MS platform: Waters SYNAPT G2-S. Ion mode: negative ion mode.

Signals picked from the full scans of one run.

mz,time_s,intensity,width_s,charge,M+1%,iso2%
283.004,84,2.3e5,9,-,-,-
208.974,84,1.8e5,25,-,-,-
387.089,84,1.5e5,9,-,-,-
554.786,84,9.8e4,42,-,-,-
298.930,84,9.8e4,40,-,-,-
485.060,84,7.6e4,11,-,-,-
441.065,84,7.6e4,21,-,-,-
216.032,84,7.4e4,9,-,-,-
579.071,84,7.0e4,15,-,-,-
214.012,84,6.4e4,56,-,-,-
530.097,84,6.0e4,13,-,-,-
674.726,84,5.7e4,25,-,-,-
538.822,84,5.3e4,25,-,-,-
313.057,84,5.2e4,27,-,-,-
755.694,84,5.2e4,33,-,-,-
513.062,84,4.8e4,11,-,-,-
173.047,84,4.4e4,11,-,-,-
462.095,84,4.4e4,21,-,-,-
454.790,84,4.3e4,32,-,-,-
231.080,87,5.6e5,7,-,-,-
233.083,87,5.4e5,9,-,-,-
488.761,87,5.4e5,45,-,-,-
352.838,87,4.0e5,40,-,-,-
212.021,87,2.7e5,11,-,-,-
227.017,87,2.3e5,17,-,-,-
449.021,87,2.1e5,27,1,32,-
368.809,87,1.8e5,23,-,-,-
167.001,87,1.6e5,13,-,-,-
539.081,87,1.6e5,13,-,-,-
453.049,87,1.5e5,29,-,-,-
216.087,87,1.4e5,11,-,-,-
782.580,87,1.3e5,17,-,-,-
234.880,87,1.2e5,52,-,-,-
354.830,87,9.6e4,29,-,-,-
230.013,87,9.5e4,17,-,-,-
296.076,87,9.4e4,11,-,-,-
142.050,87,9.4e4,17,-,-,-
506.732,87,8.7e4,38,-,-,-
312.982,87,8.7e4,17,-,-,-
238.881,87,8.3e4,36,-,-,-
